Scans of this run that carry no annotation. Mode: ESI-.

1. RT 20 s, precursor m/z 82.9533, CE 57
|m/z|Abund|
|:-:|:-:|
|66.9583|121|
|82.9532|1000|

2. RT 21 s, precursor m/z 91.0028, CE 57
|m/z|Abund|
|:-:|:-:|
|57.5422|918|
|57.6610|971|
|59.2229|977|
|81.9621|1000|

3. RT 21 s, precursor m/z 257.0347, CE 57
|m/z|Abund|
|:-:|:-:|
|63.9436|17|
|64.9514|19|
|79.9565|1000|
|193.0728|24|
|211.1075|16|
|257.0348|243|

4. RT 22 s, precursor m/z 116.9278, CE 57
|m/z|Abund|
|:-:|:-:|
|73.0286|37|
|78.1643|30|
|86.6293|25|
|98.1456|24|
|99.9249|675|
|115.3051|24|
|116.9278|1000|

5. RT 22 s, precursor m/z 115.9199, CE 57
|m/z|Abund|
|:-:|:-:|
|82.9439|69|
|99.9250|652|
|115.9199|1000|

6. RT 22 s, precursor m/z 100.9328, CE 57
|m/z|Abund|
|:-:|:-:|
|53.9734|409|
|78.1124|456|
|100.9329|1000|

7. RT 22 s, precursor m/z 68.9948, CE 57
|m/z|Abund|
|:-:|:-:|
|68.9949|1000|

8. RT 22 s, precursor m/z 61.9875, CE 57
|m/z|Abund|
|:-:|:-:|
|61.9874|1000|

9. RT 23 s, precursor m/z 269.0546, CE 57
|m/z|Abund|
|:-:|:-:|
|54.0767|28|
|57.0335|121|
|185.0328|389|
|223.8912|32|
|269.0543|1000|

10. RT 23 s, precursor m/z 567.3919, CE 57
|m/z|Abund|
|:-:|:-:|
|65.5690|707|
|76.6964|666|
|92.5958|849|
|98.5655|769|
|102.8059|722|
|123.6848|729|
|400.5965|1000|
|543.5958|780|

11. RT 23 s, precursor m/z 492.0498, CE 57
|m/z|Abund|
|:-:|:-:|
|61.9871|96|
|128.9339|77|
|158.9901|89|
|160.9605|79|
|184.0383|84|
|185.0325|624|
|255.0390|1000|
|390.7638|97|
|429.0555|226|

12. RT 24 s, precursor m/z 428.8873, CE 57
|m/z|Abund|
|:-:|:-:|
|92.9741|107|
|184.0379|151|
|185.0328|1000|
|255.0384|285|

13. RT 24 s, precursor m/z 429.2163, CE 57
|m/z|Abund|
|:-:|:-:|
|63.9615|118|
|78.9851|58|
|98.0029|22|
|115.0292|29|
|125.0136|18|
|145.0201|20|
|158.0215|25|
|158.9916|24|
|173.0071|65|
|184.0373|188|
|184.9920|24|
|185.0327|1000|
|185.0820|20|
|255.0388|766|

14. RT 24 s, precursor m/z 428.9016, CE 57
|m/z|Abund|
|:-:|:-:|
|81.9972|195|
|185.0330|315|
|255.0387|1000|
|348.1195|220|

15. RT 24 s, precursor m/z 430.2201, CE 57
|m/z|Abund|
|:-:|:-:|
|63.9615|180|
|78.9852|95|
|95.0296|22|
|115.0295|22|
|158.0215|38|
|158.9908|34|
|173.0073|55|
|174.0107|37|
|184.0376|143|
|185.0321|771|
|186.0362|620|
|255.0389|646|
|256.0420|1000|
|412.0483|33|

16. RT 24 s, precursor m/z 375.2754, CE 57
|m/z|Abund|
|:-:|:-:|
|63.5657|847|
|63.8254|740|
|72.2950|738|
|126.5581|925|
|171.5589|977|
|269.1147|1000|
|273.1581|858|
|296.4078|811|
|331.3697|881|

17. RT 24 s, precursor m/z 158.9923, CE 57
|m/z|Abund|
|:-:|:-:|
|52.7138|831|
|60.9897|812|
|74.8546|981|
|126.1205|923|
|128.8076|1000|

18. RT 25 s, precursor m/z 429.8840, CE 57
|m/z|Abund|
|:-:|:-:|
|53.9577|147|
|104.9423|167|
|183.0287|150|
|255.0379|771|
|256.0428|1000|

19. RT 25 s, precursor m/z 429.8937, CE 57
|m/z|Abund|
|:-:|:-:|
|63.9615|117|
|78.9848|62|
|158.0216|21|
|158.9922|21|
|173.0074|54|
|174.0097|25|
|184.0372|67|
|185.0322|569|
|186.0362|432|
|255.0387|630|
|256.0419|1000|
|321.0858|22|
|376.6704|19|
|412.0448|48|

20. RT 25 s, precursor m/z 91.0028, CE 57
|m/z|Abund|
|:-:|:-:|
|55.0193|1000|
|57.1678|898|
|68.5585|882|

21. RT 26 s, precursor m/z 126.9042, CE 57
|m/z|Abund|
|:-:|:-:|
|300.3922|871|
|391.7625|691|
|1311.1940|747|
|1844.1172|1000|
|2230.4954|960|

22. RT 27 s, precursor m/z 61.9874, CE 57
|m/z|Abund|
|:-:|:-:|
|61.9874|1000|

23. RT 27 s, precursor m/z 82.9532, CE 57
|m/z|Abund|
|:-:|:-:|
|66.9583|130|
|82.9533|1000|

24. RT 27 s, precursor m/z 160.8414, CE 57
|m/z|Abund|
|:-:|:-:|
|76.8762|21|
|79.9563|43|
|116.9274|40|
|160.8415|1000|

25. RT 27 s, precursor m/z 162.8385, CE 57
|m/z|Abund|
|:-:|:-:|
|81.0266|27|
|83.0692|25|
|83.1030|23|
|93.9659|23|
|118.9926|24|
|142.1475|24|
|162.8386|1000|

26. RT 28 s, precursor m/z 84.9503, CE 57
|m/z|Abund|
|:-:|:-:|
|52.9604|11|
|68.9554|123|
|80.0444|5|
|84.9503|1000|

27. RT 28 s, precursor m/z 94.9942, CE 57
|m/z|Abund|
|:-:|:-:|
|76.9691|128|
|94.9942|1000|

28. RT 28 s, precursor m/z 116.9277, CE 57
|m/z|Abund|
|:-:|:-:|
|73.0284|65|
|99.9249|640|
|116.9277|1000|

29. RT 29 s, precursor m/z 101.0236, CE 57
|m/z|Abund|
|:-:|:-:|
|99.9249|1000|
|100.9325|118|
|100.9448|82|
|101.0234|293|

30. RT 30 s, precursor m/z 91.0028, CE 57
|m/z|Abund|
|:-:|:-:|
|54.3100|900|
|68.2838|1000|
|89.4466|964|

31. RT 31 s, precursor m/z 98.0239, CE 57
|m/z|Abund|
|:-:|:-:|
|97.2242|188|
|98.0240|1000|

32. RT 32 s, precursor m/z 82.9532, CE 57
|m/z|Abund|
|:-:|:-:|
|66.9583|123|
|82.9532|1000|

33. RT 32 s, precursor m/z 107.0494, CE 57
|m/z|Abund|
|:-:|:-:|
|52.0120|16|
|107.0494|1000|

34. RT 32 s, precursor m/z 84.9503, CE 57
|m/z|Abund|
|:-:|:-:|
|52.9604|8|
|68.9554|123|
|84.9503|1000|

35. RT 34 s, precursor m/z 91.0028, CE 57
|m/z|Abund|
|:-:|:-:|
|59.0080|1000|
|59.0154|984|

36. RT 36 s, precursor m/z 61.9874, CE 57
|m/z|Abund|
|:-:|:-:|
|59.4732|13|
|60.1555|14|
|61.9875|1000|

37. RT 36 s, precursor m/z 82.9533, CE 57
|m/z|Abund|
|:-:|:-:|
|66.9583|118|
|82.9532|1000|

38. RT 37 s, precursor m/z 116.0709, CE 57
|m/z|Abund|
|:-:|:-:|
|68.9990|130|
|99.9249|974|
|109.0137|127|
|116.0708|1000|

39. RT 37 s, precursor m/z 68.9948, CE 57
|m/z|Abund|
|:-:|:-:|
|59.3743|35|
|68.9948|1000|

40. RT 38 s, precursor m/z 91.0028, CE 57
|m/z|Abund|
|:-:|:-:|
|51.0340|801|
|53.9755|1000|
|55.9565|815|
|60.0669|868|
|62.0434|884|
|63.8850|771|
|69.0965|796|
|70.9974|936|
|85.8829|830|
|85.9220|695|

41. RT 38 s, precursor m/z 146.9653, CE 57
|m/z|Abund|
|:-:|:-:|
|61.9874|1000|
|87.9242|128|
|102.9479|210|
|123.9289|35|
|123.9455|60|

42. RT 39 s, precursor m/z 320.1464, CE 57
|m/z|Abund|
|:-:|:-:|
|61.9874|1000|
|69.9673|50|
|185.1636|55|
|257.1502|82|

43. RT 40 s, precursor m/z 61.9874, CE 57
|m/z|Abund|
|:-:|:-:|
|61.9874|1000|

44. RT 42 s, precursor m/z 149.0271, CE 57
|m/z|Abund|
|:-:|:-:|
|58.2795|849|
|69.4908|1000|
|115.1933|895|

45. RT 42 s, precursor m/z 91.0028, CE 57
|m/z|Abund|
|:-:|:-:|
|51.1513|961|
|88.8205|1000|

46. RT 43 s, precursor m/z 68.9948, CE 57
|m/z|Abund|
|:-:|:-:|
|58.4437|28|
|59.8732|32|
|68.9948|1000|

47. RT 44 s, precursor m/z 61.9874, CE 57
|m/z|Abund|
|:-:|:-:|
|61.9874|1000|

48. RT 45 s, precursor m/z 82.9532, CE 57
|m/z|Abund|
|:-:|:-:|
|66.9583|112|
|82.9532|1000|

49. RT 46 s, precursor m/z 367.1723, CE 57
|m/z|Abund|
|:-:|:-:|
|57.9721|363|
|62.4630|444|
|73.6121|480|
|99.6292|452|
|101.5876|417|
|109.5377|441|
|183.0825|1000|
|319.4026|567|

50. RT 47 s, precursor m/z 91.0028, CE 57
|m/z|Abund|
|:-:|:-:|
|51.6127|821|
|64.8908|836|
|71.9367|938|
|85.5101|1000|

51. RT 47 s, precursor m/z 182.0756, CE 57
|m/z|Abund|
|:-:|:-:|
|108.0447|148|
|138.0555|512|
|138.0852|808|
|182.0753|1000|

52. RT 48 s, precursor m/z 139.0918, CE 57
|m/z|Abund|
|:-:|:-:|
|106.8551|128|
|111.0082|273|
|136.8934|117|
|139.0912|1000|

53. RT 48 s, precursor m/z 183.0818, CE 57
|m/z|Abund|
|:-:|:-:|
|120.8873|20|
|139.0918|827|
|139.1269|23|
|183.0819|1000|

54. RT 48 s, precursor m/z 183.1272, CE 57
|m/z|Abund|
|:-:|:-:|
|136.0697|20|
|139.0512|14|
|139.0918|1000|
|139.1210|20|
|165.0709|11|
|183.1259|20|

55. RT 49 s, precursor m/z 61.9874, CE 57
|m/z|Abund|
|:-:|:-:|
|59.9890|8|
|61.9874|1000|

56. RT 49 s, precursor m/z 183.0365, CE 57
|m/z|Abund|
|:-:|:-:|
|61.0241|30|
|127.0779|25|
|139.0917|1000|
|140.9591|30|

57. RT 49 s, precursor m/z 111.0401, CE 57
|m/z|Abund|
|:-:|:-:|
|100.2608|1000|

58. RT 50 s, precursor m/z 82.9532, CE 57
|m/z|Abund|
|:-:|:-:|
|66.9583|130|
|82.9532|1000|

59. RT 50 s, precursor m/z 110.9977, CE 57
|m/z|Abund|
|:-:|:-:|
|57.3823|1000|

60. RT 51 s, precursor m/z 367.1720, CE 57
|m/z|Abund|
|:-:|:-:|
|88.0998|459|
|112.9805|496|
|154.0259|464|
|183.0815|1000|

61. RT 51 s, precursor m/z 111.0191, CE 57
|m/z|Abund|
|:-:|:-:|
|102.0511|41|
|111.0191|1000|

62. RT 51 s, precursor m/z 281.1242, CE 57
|m/z|Abund|
|:-:|:-:|
|59.3930|837|
|60.8948|890|
|86.4892|943|
|102.6717|1000|
|131.8844|891|
|216.7802|969|

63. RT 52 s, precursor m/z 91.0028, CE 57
|m/z|Abund|
|:-:|:-:|
|52.6548|1000|
|87.6381|938|

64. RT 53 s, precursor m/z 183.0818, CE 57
|m/z|Abund|
|:-:|:-:|
|63.0484|26|
|80.9947|24|
|139.0917|812|
|183.0818|1000|

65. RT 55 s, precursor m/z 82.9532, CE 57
|m/z|Abund|
|:-:|:-:|
|65.0601|5|
|66.9583|113|
|82.9533|1000|

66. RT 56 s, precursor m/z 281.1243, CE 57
|m/z|Abund|
|:-:|:-:|
|57.6038|142|
|60.9342|153|
|61.9873|1000|
|65.6565|155|
|79.8916|173|

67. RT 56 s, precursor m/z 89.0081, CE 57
|m/z|Abund|
|:-:|:-:|
|52.9833|333|
|55.9465|359|
|71.0129|1000|
|87.0079|591|

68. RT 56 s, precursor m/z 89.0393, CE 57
|m/z|Abund|
|:-:|:-:|
|67.0963|422|
|67.9797|419|
|71.0129|1000|
|87.0078|881|

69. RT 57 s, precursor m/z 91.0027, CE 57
|m/z|Abund|
|:-:|:-:|
|57.5312|1000|
|64.4202|838|
|71.5470|816|
|83.7128|922|
|85.6976|767|

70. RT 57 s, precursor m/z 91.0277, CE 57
|m/z|Abund|
|:-:|:-:|
|67.9441|54|
|69.9553|62|
|70.1722|67|
|80.3306|66|
|91.0277|1000|

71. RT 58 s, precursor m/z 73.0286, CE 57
|m/z|Abund|
|:-:|:-:|
|62.2482|20|
|73.0286|1000|

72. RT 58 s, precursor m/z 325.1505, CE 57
|m/z|Abund|
|:-:|:-:|
|63.6211|311|
|89.0233|1000|
|154.3555|285|
|275.4838|355|

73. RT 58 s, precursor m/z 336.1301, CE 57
|m/z|Abund|
|:-:|:-:|
|73.0286|384|
|117.0186|1000|
|244.2371|219|
|266.2171|181|

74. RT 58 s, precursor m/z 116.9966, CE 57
|m/z|Abund|
|:-:|:-:|
|73.0286|1000|
|99.0081|92|
|104.9383|13|

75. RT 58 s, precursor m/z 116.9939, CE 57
|m/z|Abund|
|:-:|:-:|
|52.0756|15|
|73.0286|1000|
|99.0077|88|
|104.9372|13|

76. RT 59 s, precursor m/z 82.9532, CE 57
|m/z|Abund|
|:-:|:-:|
|66.9583|109|
|82.9532|1000|

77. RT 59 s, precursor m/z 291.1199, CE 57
|m/z|Abund|
|:-:|:-:|
|73.0280|618|
|79.9563|830|
|116.9948|777|
|117.0184|1000|
|121.0244|519|
|166.9927|436|
|186.9986|595|

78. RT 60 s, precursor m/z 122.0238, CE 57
|m/z|Abund|
|:-:|:-:|
|90.3770|688|
|122.0237|1000|

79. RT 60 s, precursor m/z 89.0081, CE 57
|m/z|Abund|
|:-:|:-:|
|74.4140|1000|

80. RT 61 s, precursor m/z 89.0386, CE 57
|m/z|Abund|
|:-:|:-:|
|55.1268|615|
|60.3884|657|
|71.0131|1000|
|87.0078|844|

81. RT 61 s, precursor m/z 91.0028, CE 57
|m/z|Abund|
|:-:|:-:|
|53.8489|776|
|61.3283|1000|

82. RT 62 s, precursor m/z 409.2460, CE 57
|m/z|Abund|
|:-:|:-:|
|68.9414|198|
|79.0776|189|
|213.1237|357|
|360.9049|241|
|409.2467|1000|

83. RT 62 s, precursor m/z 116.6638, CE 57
|m/z|Abund|
|:-:|:-:|
|69.8880|171|
|73.0285|1000|
|79.0599|188|
|82.9219|182|

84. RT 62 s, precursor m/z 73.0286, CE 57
|m/z|Abund|
|:-:|:-:|
|73.0286|1000|

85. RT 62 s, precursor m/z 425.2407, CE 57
|m/z|Abund|
|:-:|:-:|
|78.9272|236|
|172.9566|234|
|213.1254|569|
|248.1907|225|
|425.2420|1000|

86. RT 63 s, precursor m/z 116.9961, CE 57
|m/z|Abund|
|:-:|:-:|
|59.7055|16|
|73.0286|1000|
|93.6516|14|
|99.0080|114|

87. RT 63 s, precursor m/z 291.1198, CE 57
|m/z|Abund|
|:-:|:-:|
|79.9562|1000|
|116.9949|708|
|117.0186|594|

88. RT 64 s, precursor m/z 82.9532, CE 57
|m/z|Abund|
|:-:|:-:|
|51.7180|10|
|66.9584|119|
|82.9532|1000|

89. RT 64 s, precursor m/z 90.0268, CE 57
|m/z|Abund|
|:-:|:-:|
|56.8479|65|
|61.5325|67|
|90.0268|1000|

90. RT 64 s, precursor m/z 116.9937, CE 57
|m/z|Abund|
|:-:|:-:|
|73.0286|1000|
|77.4173|16|
|82.8577|14|
|91.3836|16|
|99.0081|83|

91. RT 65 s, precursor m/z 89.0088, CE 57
|m/z|Abund|
|:-:|:-:|
|53.5256|672|
|56.2761|669|
|71.0131|1000|
|72.4875|774|
|83.3158|833|

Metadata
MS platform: Thermo Q Exactive HF hybrid Orbitrap
Sample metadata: medium: Brain Heart Infusion; material: bacterial growth medium; run type: medium control; dose: 20 µM; chromatography: HILIC; ACQUITY UPLC BEH Amide (150 x 2.1mm,1.7um); sample source: bacterial growth media
Dataset: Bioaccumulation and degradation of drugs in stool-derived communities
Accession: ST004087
